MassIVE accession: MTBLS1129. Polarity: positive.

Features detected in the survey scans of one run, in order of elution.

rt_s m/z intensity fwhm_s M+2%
256 929.675 3.7e3 2 -
256 786.727 3.6e3 3 -
257 479.141 2.0e4 3 104
257 852.116 5.1e3 3 -
257 852.036 5.9e3 2 -
258 202.216 6.7e3 2 -
259 245.138 3.9e3 3 -
259 786.594 3.8e3 6 -
260 219.899 3.9e3 12 -
261 199.183 9.5e3 3 -
261 271.063 2.9e4 2 30
261 262.236 6.5e3 3 -
264 245.135 7.5e3 4 -
264 163.076 4.1e3 3 -
264 323.082 3.2e3 2 -
264 246.151 6.6e3 4 -
264 226.215 3.4e3 2 -
265 210.185 3.2e3 3 -
267 282.903 3.7e3 2 -
270 90.526 3.9e3 22 -
271 318.877 1.2e4 1 -
271 101.950 7.2e3 5 -
271 151.035 6.1e3 11 -
272 181.121 3.3e3 3 -
273 557.218 4.8e3 3 -
274 165.045 3.8e3 124 -
275 344.873 3.3e3 4 -
276 154.989 3.2e3 95 -
276 287.173 1.1e4 3 -
276 916.648 3.4e3 3 -
277 367.135 9.3e3 3 -
278 272.936 8.8e3 3 -
278 250.177 1.5e4 7 -
279 90.526 3.9e3 5 -
280 279.092 1.0e4 175 -
280 301.075 3.7e3 62 -
280 362.192 5.0e3 3 -
281 257.979 4.5e3 4 -
281 290.944 4.7e3 111 -
282 271.188 1.1e4 2 -
283 82.014 4.0e3 33 -
283 247.176 3.5e3 3 -
283 225.195 3.0e4 3 -
283 344.213 5.0e3 3 -
283 219.899 4.7e3 4 -
284 308.125 5.2e3 3 -
286 156.040 5.5e3 127 -
286 185.022 4.7e3 40 -
286 494.315 5.6e3 2 -
286 282.907 4.0e3 3 -
287 90.507 4.0e3 6 -
287 359.289 8.0e3 3 -
288 257.975 4.9e3 8 -
289 282.903 4.1e3 21 -
290 285.079 1.8e4 3 29
290 353.156 9.0e3 3 -
290 239.966 1.2e4 91 -
290 257.979 4.9e3 5 -
291 185.116 3.7e3 3 -
291 309.132 2.4e4 3 -
292 255.157 4.3e3 3 -
292 365.278 3.9e3 2 -
292 236.999 3.3e3 28 -
292 139.017 7.2e3 128 -
293 255.153 3.9e3 3 -
293 185.022 4.6e3 3 -
294 171.139 3.9e3 3 -
294 414.299 1.1e4 2 -
294 82.014 4.2e3 66 -
295 256.954 3.9e3 116 -
295 256.263 3.3e3 3 -
296 128.951 1.7e4 351 -
297 318.299 4.4e3 3 -
298 357.083 3.7e3 4 -
299 614.182 8.8e3 3 -
299 700.129 4.5e3 3 -
299 616.431 4.3e3 2 -
299 684.163 3.3e3 3 -
299 171.992 4.7e3 113 -
299 245.077 5.1e3 2 -
299 257.975 4.8e3 8 -
299 358.227 4.1e3 3 -
299 247.891 3.3e3 2 -
300 385.307 9.8e3 3 -
301 298.045 3.0e4 1 -
301 318.877 1.1e4 1 -
301 316.055 1.1e4 2 -
301 231.907 7.4e3 117 -
301 100.112 3.5e3 2 -
301 158.960 1.1e4 121 -
301 272.933 9.9e3 113 -
301 151.035 5.8e3 101 -
301 282.903 4.5e3 11 -
301 169.976 3.8e3 120 -
303 272.257 1.0e4 3 -
304 142.976 2.6e4 127 -
306 494.317 1.8e4 3 5
306 247.662 3.8e3 3 -
306 130.966 2.7e4 121 -
306 257.975 4.8e3 12 -
306 443.233 7.4e3 3 -
307 491.228 2.9e4 2 46
307 215.158 2.8e4 3 -
307 318.105 9.4e3 3 48
307 535.204 9.0e3 2 98
307 129.979 3.3e3 124 -
308 244.264 4.6e3 2 -
309 219.896 5.5e3 83 -
309 254.246 1.7e4 3 -
310 348.989 5.6e3 4 -
310 327.008 3.5e3 4 -
310 329.002 3.4e3 4 -
310 350.986 5.0e3 4 -
310 348.214 5.0e3 3 -
311 214.252 1.3e4 3 -
311 327.178 5.0e3 3 -
312 208.942 5.6e3 122 -
313 110.008 1.1e4 90 -
313 260.925 3.9e3 66 -
313 256.299 6.2e3 3 -
313 218.151 4.8e3 101 -
313 282.903 4.4e3 25 -
313 288.291 3.5e3 3 -
314 260.922 3.5e3 3 -
314 228.267 9.2e3 3 -
315 230.246 2.1e4 3 -
315 255.945 1.9e4 28 -
315 344.282 4.1e3 3 -
316 215.092 4.7e3 68 -
317 238.216 5.3e3 3 -
317 169.044 5.0e3 68 -
318 839.461 6.3e3 3 -
318 839.661 6.0e3 3 -
318 839.860 3.7e3 3 -
318 847.051 3.4e3 3 -
318 236.999 3.3e3 45 -
318 847.252 3.2e3 3 -
318 839.261 4.6e3 3 -
319 134.116 7.9e3 125 -
320 174.127 1.6e4 3 -
320 209.190 4.7e3 5 -
321 298.275 6.9e3 3 -
321 168.028 3.2e3 3 -
321 176.971 3.8e3 120 -
322 219.899 4.7e3 3 -
322 260.925 3.7e3 51 -
322 324.236 9.4e3 3 -
325 437.193 2.2e4 3 -
325 453.169 7.4e3 6 -
325 415.211 7.1e3 3 -
325 514.317 5.2e3 3 -
325 461.271 3.6e3 2 -
326 358.297 3.7e3 3 -
327 362.173 6.2e3 3 -
327 238.109 2.7e4 3 -
327 325.138 1.1e4 3 -
327 159.076 9.9e3 2 -
327 307.128 9.7e3 3 -
327 521.217 6.5e3 3 -
327 482.322 5.4e3 3 -
328 268.261 7.8e3 3 -
328 230.119 4.1e3 3 -
328 288.200 9.4e3 4 -
329 337.233 4.5e3 5 -
330 468.310 1.0e4 3 -
330 293.208 1.0e4 4 -
330 466.284 9.1e3 2 -
330 395.326 6.6e3 3 -
330 226.145 3.7e3 3 -
331 298.045 2.9e4 2 -
331 280.099 1.0e4 3 -
331 273.955 8.7e3 91 -
331 167.011 2.0e4 117 -
331 457.229 6.4e3 3 -
331 539.210 1.5e4 3 -
331 247.891 3.2e3 44 -
332 531.268 5.1e3 3 -
333 300.289 1.1e4 3 -
333 282.277 7.0e3 3 -
333 256.168 4.6e3 3 -
333 340.282 4.0e3 3 -
333 272.200 1.1e4 3 -
333 137.987 3.4e3 137 -
334 258.278 5.7e3 2 -
334 255.942 1.6e4 3 -
335 257.975 3.8e3 14 -
336 401.373 1.4e4 3 -
336 426.261 6.1e3 3 -
337 455.383 1.6e4 3 -
337 175.131 6.9e3 3 -
337 382.317 6.7e3 3 -
337 262.637 3.7e3 2 -
337 375.213 3.5e3 3 -
338 104.106 2.1e4 3 -
338 253.633 1.9e4 3 -
338 490.290 1.2e4 3 -
338 552.261 7.6e3 3 -
338 295.605 4.3e3 2 -
338 321.129 8.1e3 3 -
338 149.059 4.4e3 2 -
